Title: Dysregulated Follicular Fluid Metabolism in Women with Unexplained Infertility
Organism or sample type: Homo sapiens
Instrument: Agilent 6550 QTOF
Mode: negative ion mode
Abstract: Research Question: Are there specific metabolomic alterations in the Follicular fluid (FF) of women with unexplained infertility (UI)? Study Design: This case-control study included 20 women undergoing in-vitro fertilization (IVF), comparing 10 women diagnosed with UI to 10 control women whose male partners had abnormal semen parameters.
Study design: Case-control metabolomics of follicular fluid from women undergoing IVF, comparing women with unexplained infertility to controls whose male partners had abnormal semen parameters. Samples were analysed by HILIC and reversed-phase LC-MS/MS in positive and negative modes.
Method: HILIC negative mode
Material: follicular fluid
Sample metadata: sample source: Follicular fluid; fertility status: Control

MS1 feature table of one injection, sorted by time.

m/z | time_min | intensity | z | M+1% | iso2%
588.9871 | 18.81 | 7.0e2 | - | - | -
109.0261 | 18.81 | 6.9e2 | - | - | -
624.9982 | 18.81 | 6.8e2 | - | - | -
745.0064 | 18.81 | 6.8e2 | - | - | -
556.2144 | 18.81 | 6.7e2 | - | - | -
245.0912 | 18.81 | 6.7e2 | - | - | -
421.3020 | 18.81 | 6.1e2 | - | - | -
420.1105 | 18.81 | 4.9e2 | - | - | -
598.9925 | 18.81 | 4.4e2 | - | - | -
289.0635 | 18.84 | 1.2e3 | - | - | -
318.0570 | 18.84 | 1.0e3 | - | - | -
617.0474 | 18.84 | 8.8e2 | - | - | -
775.0033 | 18.84 | 8.1e2 | - | - | -
649.0078 | 18.84 | 6.9e2 | - | - | -
144.9657 | 18.84 | 6.8e2 | - | - | -
727.0004 | 18.84 | 6.4e2 | - | - | -
557.0068 | 18.84 | 5.7e2 | - | - | -
935.0090 | 18.84 | 5.6e2 | - | - | -
570.9919 | 18.84 | 5.2e2 | - | - | -
146.0212 | 18.85 | 1.6e3 | - | - | -
307.0303 | 18.85 | 1.5e3 | - | - | -
811.0017 | 18.85 | 8.0e2 | - | - | -
620.9942 | 18.85 | 7.6e2 | - | - | -
821.0100 | 18.85 | 7.3e2 | - | - | -
242.9828 | 18.85 | 7.1e2 | - | - | -
741.0007 | 18.85 | 7.0e2 | - | - | -
361.0969 | 18.89 | 1.2e3 | - | - | -
370.1130 | 18.89 | 9.2e2 | - | - | -
789.0071 | 18.89 | 9.2e2 | - | - | -
763.0239 | 18.89 | 7.5e2 | - | - | -
803.0056 | 18.89 | 7.2e2 | - | - | -
703.4813 | 18.89 | 6.9e2 | - | - | -
971.0261 | 18.89 | 6.5e2 | - | - | -
961.0025 | 18.89 | 6.3e2 | - | - | -
887.0114 | 18.89 | 6.0e2 | - | - | -
658.9978 | 18.89 | 6.0e2 | - | - | -
758.9991 | 18.89 | 5.9e2 | - | - | -
979.0207 | 18.89 | 5.5e2 | - | - | -
989.0133 | 18.89 | 5.3e2 | - | - | -
443.1646 | 18.95 | 1.2e3 | - | - | -
401.1260 | 18.95 | 1.1e3 | - | - | -
343.0648 | 18.95 | 9.0e2 | - | - | -
384.1310 | 18.95 | 7.7e2 | - | - | -
667.0065 | 18.95 | 7.5e2 | - | - | -
715.0016 | 18.95 | 6.8e2 | - | - | -
843.0002 | 18.95 | 6.7e2 | - | - | -
669.0050 | 18.95 | 6.7e2 | - | - | -
186.0734 | 18.95 | 6.3e2 | - | - | -
859.0169 | 18.95 | 6.2e2 | - | - | -
585.0045 | 18.95 | 5.8e2 | - | - | -
909.0260 | 18.95 | 5.4e2 | - | - | -
389.1083 | 19.00 | 1.3e3 | - | - | -
118.0267 | 19.00 | 9.8e2 | - | - | -
813.0050 | 19.00 | 7.9e2 | - | - | -
605.0028 | 19.00 | 7.8e2 | - | - | -
795.0038 | 19.00 | 7.3e2 | - | - | -
951.0109 | 19.00 | 6.8e2 | - | - | -
891.0170 | 19.00 | 6.8e2 | - | - | -
304.0575 | 19.00 | 6.6e2 | - | - | -
857.0059 | 19.00 | 6.2e2 | - | - | -
773.5585 | 19.03 | 8.2e2 | - | - | -
387.0943 | 19.03 | 7.5e2 | - | - | -
751.0172 | 19.03 | 7.5e2 | - | - | -
793.0069 | 19.03 | 7.2e2 | - | - | -
681.0050 | 19.03 | 7.1e2 | - | - | -
871.0135 | 19.03 | 6.8e2 | - | - | -
404.1355 | 19.03 | 6.8e2 | - | - | -
963.0224 | 19.03 | 6.7e2 | - | - | -
873.0134 | 19.03 | 6.6e2 | - | - | -
342.0188 | 19.03 | 6.2e2 | - | - | -
961.0157 | 19.03 | 6.1e2 | - | - | -
791.0114 | 19.03 | 5.9e2 | - | - | -
568.9998 | 19.03 | 5.8e2 | - | - | -
939.0066 | 19.03 | 5.7e2 | - | - | -
298.1509 | 19.03 | 5.4e2 | - | - | -
689.4542 | 19.03 | 5.2e2 | - | - | -
905.0217 | 19.03 | 5.1e2 | - | - | -
539.0047 | 19.03 | 4.7e2 | - | - | -
735.0047 | 19.05 | 9.1e2 | - | - | -
606.9978 | 19.05 | 8.2e2 | - | - | -
841.0127 | 19.05 | 7.4e2 | - | - | -
672.9993 | 19.05 | 7.1e2 | - | - | -
397.2219 | 19.05 | 7.1e2 | - | - | -
965.0110 | 19.05 | 6.5e2 | - | - | -
510.9932 | 19.05 | 6.2e2 | - | - | -
372.1290 | 19.05 | 5.7e2 | - | - | -
943.0262 | 19.05 | 5.5e2 | - | - | -
955.0416 | 19.05 | 5.4e2 | - | - | -
998.1052 | 19.05 | 4.7e2 | - | - | -
330.0808 | 19.06 | 1.4e3 | - | - | -
430.1328 | 19.06 | 1.3e3 | - | - | -
767.0047 | 19.06 | 8.1e2 | - | - | -
678.9888 | 19.06 | 7.6e2 | - | - | -
391.0958 | 19.06 | 7.3e2 | - | - | -
351.0884 | 19.06 | 7.1e2 | - | - | -
467.3052 | 19.06 | 6.6e2 | - | - | -
349.0816 | 19.06 | 6.2e2 | - | - | -
811.3717 | 19.06 | 5.8e2 | - | - | -
327.0210 | 19.13 | 1.7e3 | - | - | -
929.0175 | 19.13 | 8.0e2 | - | - | -
717.0119 | 19.13 | 7.5e2 | - | - | -
807.0023 | 19.13 | 7.4e2 | - | - | -
935.0221 | 19.13 | 7.0e2 | - | - | -
875.0116 | 19.13 | 6.9e2 | - | - | -
941.0172 | 19.13 | 6.7e2 | - | - | -
662.9998 | 19.13 | 6.4e2 | - | - | -
415.1443 | 19.13 | 5.9e2 | - | - | -
144.9649 | 19.13 | 5.9e2 | - | - | -
710.0120 | 19.13 | 5.1e2 | - | - | -
296.0514 | 19.13 | 4.5e2 | - | - | -
847.0078 | 19.18 | 8.2e2 | - | - | -
465.0611 | 19.18 | 7.7e2 | - | - | -
573.0030 | 19.18 | 7.5e2 | - | - | -
535.3343 | 19.18 | 7.2e2 | - | - | -
508.9890 | 19.18 | 6.4e2 | - | - | -
790.9973 | 19.18 | 6.2e2 | - | - | -
658.9812 | 19.18 | 6.1e2 | - | - | -
455.1663 | 19.18 | 5.6e2 | - | - | -
695.0118 | 19.18 | 5.6e2 | - | - | -
494.9906 | 19.18 | 5.3e2 | - | - | -
981.0293 | 19.18 | 5.2e2 | - | - | -
599.0050 | 19.18 | 4.8e2 | - | - | -
155.8621 | 19.18 | 4.6e2 | - | - | -
436.0665 | 19.18 | 4.3e2 | - | - | -
389.1129 | 19.23 | 1.1e3 | - | - | -
528.2158 | 19.23 | 8.5e2 | - | - | -
111.0060 | 19.23 | 8.0e2 | - | - | -
588.9942 | 19.23 | 7.7e2 | - | - | -
696.9945 | 19.23 | 7.3e2 | - | - | -
511.0010 | 19.23 | 6.9e2 | - | - | -
973.0295 | 19.23 | 6.7e2 | - | - | -
825.0077 | 19.23 | 6.7e2 | - | - | -
617.0301 | 19.23 | 6.7e2 | - | - | -
855.0118 | 19.23 | 5.8e2 | - | - | -
646.2342 | 19.25 | 9.3e2 | - | - | -
372.1019 | 19.25 | 7.7e2 | - | - | -
635.0108 | 19.25 | 7.0e2 | - | - | -
923.0166 | 19.25 | 6.7e2 | - | - | -
751.0043 | 19.25 | 6.6e2 | - | - | -
596.9878 | 19.25 | 6.5e2 | - | - | -
913.0159 | 19.25 | 6.4e2 | - | - | -
740.9977 | 19.25 | 6.4e2 | - | - | -
919.0206 | 19.25 | 6.0e2 | - | - | -
478.9953 | 19.25 | 6.0e2 | - | - | -
263.0493 | 19.25 | 5.9e2 | - | - | -
774.1438 | 19.25 | 5.5e2 | - | - | -
125.8963 | 19.26 | 1.3e3 | - | - | -
542.1966 | 19.26 | 1.1e3 | - | - | -
340.0399 | 19.26 | 9.1e2 | - | - | -
703.0071 | 19.26 | 8.8e2 | - | - | -
360.1300 | 19.26 | 8.6e2 | - | - | -
837.0025 | 19.26 | 8.4e2 | - | - | -
849.0033 | 19.26 | 8.4e2 | - | - | -
626.9973 | 19.26 | 7.5e2 | - | - | -
193.9755 | 19.26 | 7.4e2 | - | - | -
631.4978 | 19.26 | 7.1e2 | - | - | -
959.0187 | 19.26 | 6.9e2 | - | - | -
554.9975 | 19.26 | 6.9e2 | - | - | -
861.0210 | 19.26 | 6.8e2 | - | - | -
857.0162 | 19.26 | 6.6e2 | - | - | -
442.0635 | 19.26 | 6.1e2 | - | - | -
939.0272 | 19.26 | 6.0e2 | - | - | -
173.0419 | 19.26 | 5.9e2 | - | - | -
601.0006 | 19.26 | 5.7e2 | - | - | -
965.0219 | 19.26 | 5.4e2 | - | - | -
403.1228 | 19.26 | 5.3e2 | - | - | -
987.0227 | 19.26 | 5.3e2 | - | - | -
233.9993 | 19.33 | 1.4e3 | - | - | -
801.0121 | 19.33 | 9.9e2 | - | - | -
217.0218 | 19.33 | 9.4e2 | - | - | -
620.9929 | 19.33 | 7.9e2 | - | - | -
925.0075 | 19.33 | 7.7e2 | - | - | -
589.0030 | 19.33 | 7.2e2 | - | - | -
841.0202 | 19.33 | 6.8e2 | - | - | -
957.0188 | 19.33 | 6.2e2 | - | - | -
999.0180 | 19.33 | 5.7e2 | - | - | -
691.0114 | 19.33 | 5.5e2 | - | - | -
283.0386 | 19.38 | 1.1e3 | - | - | -
177.0372 | 19.38 | 7.8e2 | - | - | -
383.1363 | 19.38 | 7.7e2 | - | - | -
773.0076 | 19.38 | 7.5e2 | - | - | -
838.9984 | 19.38 | 7.4e2 | - | - | -
879.0089 | 19.38 | 6.4e2 | - | - | -
432.1325 | 19.38 | 6.3e2 | - | - | -
979.0170 | 19.38 | 5.8e2 | - | - | -
975.0161 | 19.38 | 5.7e2 | - | - | -
726.9992 | 19.38 | 5.7e2 | - | - | -
152.8802 | 19.38 | 5.5e2 | - | - | -
724.9987 | 19.42 | 9.3e2 | - | - | -
685.0046 | 19.42 | 9.1e2 | - | - | -
461.1591 | 19.42 | 7.9e2 | - | - | -
374.0823 | 19.42 | 7.2e2 | - | - | -
819.0013 | 19.42 | 7.0e2 | - | - | -
590.9901 | 19.42 | 6.8e2 | - | - | -
854.9988 | 19.42 | 6.6e2 | - | - | -
683.0073 | 19.42 | 6.6e2 | - | - | -
969.0143 | 19.42 | 6.1e2 | - | - | -
658.9962 | 19.42 | 6.0e2 | - | - | -
782.0165 | 19.42 | 5.7e2 | - | - | -
261.0513 | 19.43 | 1.4e3 | - | - | -
431.1614 | 19.43 | 9.7e2 | - | - | -
573.2406 | 19.43 | 8.0e2 | - | - | -
640.9958 | 19.43 | 7.9e2 | - | - | -
745.0091 | 19.43 | 7.7e2 | - | - | -
654.9964 | 19.43 | 7.3e2 | - | - | -
513.1709 | 19.43 | 7.1e2 | - | - | -
618.9946 | 19.43 | 6.8e2 | - | - | -
481.1272 | 19.43 | 6.5e2 | - | - | -
943.0130 | 19.43 | 6.3e2 | - | - | -
193.0518 | 19.43 | 5.9e2 | - | - | -
955.0181 | 19.43 | 5.8e2 | - | - | -
556.2109 | 19.43 | 5.7e2 | - | - | -
580.9923 | 19.43 | 5.6e2 | - | - | -
827.0183 | 19.47 | 8.1e2 | - | - | -
433.1668 | 19.47 | 7.6e2 | - | - | -
415.1401 | 19.47 | 6.9e2 | - | - | -
861.0077 | 19.47 | 6.5e2 | - | - | -
543.4582 | 19.47 | 4.6e2 | - | - | -
330.0771 | 19.55 | 1.5e3 | - | - | -
428.1195 | 19.55 | 9.2e2 | - | - | -
540.9964 | 19.55 | 7.8e2 | - | - | -
839.0077 | 19.55 | 7.8e2 | - | - | -
765.0019 | 19.55 | 7.5e2 | - | - | -
569.0092 | 19.55 | 7.2e2 | - | - | -
771.0064 | 19.55 | 7.0e2 | - | - | -
817.0145 | 19.55 | 6.8e2 | - | - | -
612.9937 | 19.55 | 5.8e2 | - | - | -
220.0599 | 19.60 | 9.4e2 | - | - | -
375.0996 | 19.60 | 8.6e2 | - | - | -
267.1403 | 19.60 | 8.3e2 | - | - | -
803.0129 | 19.60 | 7.8e2 | - | - | -
672.9975 | 19.60 | 7.5e2 | - | - | -
849.0158 | 19.60 | 7.2e2 | - | - | -
845.0111 | 19.60 | 7.1e2 | - | - | -
863.0060 | 19.60 | 7.1e2 | - | - | -
587.0010 | 19.60 | 7.0e2 | - | - | -
193.0482 | 19.60 | 6.7e2 | - | - | -
506.9981 | 19.60 | 6.0e2 | - | - | -
961.0111 | 19.60 | 5.8e2 | - | - | -
701.0010 | 19.64 | 8.8e2 | - | - | -
383.1707 | 19.64 | 8.7e2 | - | - | -
678.9973 | 19.64 | 7.2e2 | - | - | -
906.9983 | 19.64 | 6.8e2 | - | - | -
457.3097 | 19.64 | 6.5e2 | - | - | -
403.1253 | 19.64 | 6.0e2 | - | - | -
633.0054 | 19.64 | 6.0e2 | - | - | -
344.1058 | 19.64 | 5.5e2 | - | - | -
266.9833 | 19.64 | 5.3e2 | - | - | -
566.9909 | 19.64 | 5.2e2 | - | - | -
925.0200 | 19.72 | 7.0e2 | - | - | -
949.0165 | 19.72 | 6.6e2 | - | - | -
281.0512 | 19.72 | 6.5e2 | - | - | -
524.9986 | 19.72 | 6.4e2 | - | - | -
939.0163 | 19.72 | 6.1e2 | - | - | -
139.0012 | 19.72 | 6.0e2 | - | - | -
635.0002 | 19.72 | 5.6e2 | - | - | -
327.1936 | 19.77 | 1.5e3 | - | - | -
787.0157 | 19.77 | 8.9e2 | - | - | -
889.0126 | 19.77 | 8.0e2 | - | - | -
372.1162 | 19.77 | 7.8e2 | - | - | -
758.9988 | 19.77 | 7.2e2 | - | - | -
791.0000 | 19.77 | 7.1e2 | - | - | -
186.0727 | 19.77 | 5.3e2 | - | - | -
330.0823 | 19.82 | 1.3e3 | - | - | -
617.0542 | 19.82 | 9.4e2 | - | - | -
277.0462 | 19.82 | 9.2e2 | - | - | -
607.0032 | 19.82 | 7.5e2 | - | - | -
589.0012 | 19.82 | 7.4e2 | - | - | -
800.9991 | 19.82 | 7.3e2 | - | - | -
717.4957 | 19.82 | 7.1e2 | - | - | -
582.9941 | 19.82 | 6.3e2 | - | - | -
377.0827 | 19.82 | 6.2e2 | - | - | -
332.0832 | 19.82 | 5.8e2 | - | - | -
560.9970 | 19.89 | 7.2e2 | - | - | -
995.0272 | 19.89 | 7.2e2 | - | - | -
783.3771 | 19.89 | 6.9e2 | - | - | -
847.0148 | 19.89 | 6.8e2 | - | - | -
218.9608 | 19.89 | 6.7e2 | - | - | -
390.3074 | 19.89 | 6.5e2 | - | - | -
630.9994 | 19.89 | 5.8e2 | - | - | -
562.9974 | 19.89 | 5.1e2 | - | - | -
215.0275 | 19.95 | 8.2e2 | - | - | -
255.0434 | 19.95 | 7.2e2 | - | - | -
649.0062 | 19.95 | 6.6e2 | - | - | -
472.1620 | 19.95 | 6.2e2 | - | - | -
173.0780 | 19.95 | 5.6e2 | - | - | -
929.0197 | 19.97 | 7.8e2 | - | - | -
665.0067 | 19.97 | 5.5e2 | - | - | -
919.0258 | 19.97 | 5.1e2 | - | - | -
473.1643 | 19.98 | 1.0e3 | - | - | -
374.0815 | 19.98 | 7.7e2 | - | - | -
495.2936 | 19.98 | 7.0e2 | - | - | -
389.1131 | 20.06 | 1.0e3 | - | - | -
502.2034 | 20.06 | 9.3e2 | - | - | -
323.0680 | 20.06 | 7.7e2 | - | - | -
909.0147 | 20.06 | 7.2e2 | - | - | -
387.0919 | 20.06 | 7.1e2 | - | - | -
361.0955 | 20.12 | 1.3e3 | - | - | -
431.1639 | 20.12 | 1.2e3 | - | - | -
368.2403 | 20.12 | 1.2e3 | - | - | -
608.9909 | 20.12 | 9.7e2 | - | - | -
360.0953 | 20.12 | 7.1e2 | - | - | -
111.0056 | 20.12 | 7.0e2 | - | - | -
445.1661 | 20.12 | 5.5e2 | - | - | -
369.1215 | 20.16 | 8.6e2 | - | - | -
138.0163 | 20.16 | 7.9e2 | - | - | -
573.2434 | 20.16 | 7.1e2 | - | - | -
703.4816 | 20.16 | 5.6e2 | - | - | -
343.0681 | 20.18 | 1.1e3 | - | - | -
327.0149 | 20.18 | 1.1e3 | - | - | -
168.0285 | 20.18 | 1.1e3 | - | - | -
937.0216 | 20.18 | 5.8e2 | - | - | -
977.0126 | 20.18 | 5.5e2 | - | - | -
327.1876 | 20.24 | 1.4e3 | - | - | -
126.0273 | 20.24 | 1.1e3 | - | - | -
318.0550 | 20.24 | 9.4e2 | - | - | -
707.0016 | 20.24 | 8.6e2 | - | - | -
419.1190 | 20.24 | 8.3e2 | - | - | -
669.0059 | 20.31 | 7.9e2 | - | - | -
263.0487 | 20.31 | 6.4e2 | - | - | -
674.9996 | 20.35 | 1.0e3 | - | - | -
499.3555 | 20.35 | 8.1e2 | - | - | -
333.0956 | 20.35 | 7.9e2 | - | - | -
735.4462 | 20.35 | 7.7e2 | - | - | -
535.3307 | 20.35 | 6.6e2 | - | - | -
421.3016 | 20.35 | 6.3e2 | - | - | -
391.0926 | 20.35 | 6.2e2 | - | - | -
961.0114 | 20.36 | 9.1e2 | - | - | -
449.1662 | 20.36 | 8.2e2 | - | - | -
617.0552 | 20.36 | 8.1e2 | - | - | -
489.1540 | 20.44 | 1.2e3 | - | - | -
711.0011 | 20.51 | 1.4e3 | - | - | -
672.9993 | 20.51 | 1.3e3 | - | - | -
725.0018 | 20.51 | 1.3e3 | - | - | -
704.9998 | 20.51 | 1.2e3 | - | - | -
610.9963 | 20.51 | 1.2e3 | - | - | -
696.9983 | 20.51 | 1.2e3 | - | - | -
544.9905 | 20.51 | 1.1e3 | - | - | -
658.9922 | 20.51 | 1.1e3 | - | - | -
781.0091 | 20.51 | 1.1e3 | - | - | -
939.0045 | 20.51 | 9.3e2 | - | - | -
482.9825 | 20.55 | 1.7e3 | - | - | -
849.0076 | 20.55 | 1.4e3 | - | - | -
576.9949 | 20.55 | 1.3e3 | - | - | -
763.0079 | 20.55 | 1.3e3 | 1 | 64 | 90
680.9998 | 20.55 | 1.3e3 | - | - | -
606.9978 | 20.55 | 1.3e3 | - | - | -
699.0001 | 20.55 | 1.3e3 | - | - | -
584.9913 | 20.55 | 1.2e3 | - | - | -
837.0056 | 20.55 | 1.2e3 | - | - | -
771.0019 | 20.55 | 1.2e3 | - | - | -
719.0053 | 20.55 | 1.2e3 | - | - | -
981.0141 | 20.55 | 1.2e3 | - | - | -
636.9927 | 20.55 | 1.1e3 | - | - | -
612.9928 | 20.55 | 1.1e3 | - | - | -
522.9873 | 20.55 | 1.1e3 | - | - | -
733.0067 | 20.55 | 1.1e3 | - | - | -
568.9972 | 20.55 | 1.1e3 | - | - | -
570.9918 | 20.55 | 1.1e3 | - | - | -
873.0056 | 20.55 | 9.9e2 | - | - | -
897.0170 | 20.55 | 9.1e2 | - | - | -
424.0874 | 20.55 | 9.0e2 | - | - | -
578.9943 | 20.62 | 1.6e3 | - | - | -
596.9929 | 20.62 | 1.5e3 | - | - | -
745.0014 | 20.62 | 1.4e3 | - | - | -
769.0042 | 20.62 | 1.4e3 | - | - | -
450.9784 | 20.62 | 1.4e3 | - | - | -
646.9983 | 20.62 | 1.4e3 | - | - | -
500.9765 | 20.62 | 1.4e3 | - | - | -
520.9843 | 20.62 | 1.4e3 | - | - | -
737.0046 | 20.62 | 1.3e3 | - | - | -
734.9975 | 20.62 | 1.3e3 | - | - | -
690.9964 | 20.62 | 1.3e3 | - | - | -
753.0027 | 20.62 | 1.3e3 | - | - | -
660.9926 | 20.62 | 1.3e3 | - | - | -
488.9860 | 20.62 | 1.3e3 | - | - | -
562.9894 | 20.62 | 1.3e3 | - | - | -
528.9954 | 20.62 | 1.3e3 | - | - | -
628.9923 | 20.62 | 1.2e3 | - | - | -
666.9993 | 20.62 | 1.2e3 | - | - | -
614.9883 | 20.62 | 1.2e3 | - | - | -
703.0014 | 20.62 | 1.2e3 | - | - | -
841.0170 | 20.62 | 1.2e3 | - | - | -
783.0092 | 20.62 | 1.2e3 | - | - | -
642.9965 | 20.62 | 1.2e3 | - | - | -
867.0160 | 20.62 | 1.2e3 | - | - | -
777.0108 | 20.62 | 1.2e3 | - | - | -
582.9861 | 20.62 | 1.2e3 | - | - | -
801.0098 | 20.62 | 1.2e3 | - | - | -
651.0026 | 20.62 | 1.2e3 | - | - | -
809.0071 | 20.62 | 1.2e3 | - | - | -
795.0054 | 20.62 | 1.2e3 | - | - | -
694.9965 | 20.62 | 1.1e3 | - | - | -
622.9915 | 20.62 | 1.1e3 | - | - | -
865.0094 | 20.62 | 1.1e3 | - | - | -
685.0030 | 20.62 | 1.1e3 | - | - | -
558.9982 | 20.62 | 1.1e3 | - | - | -
959.0098 | 20.62 | 1.1e3 | - | - | -
556.9894 | 20.62 | 1.1e3 | - | - | -
509.0477 | 20.62 | 1.1e3 | - | - | -
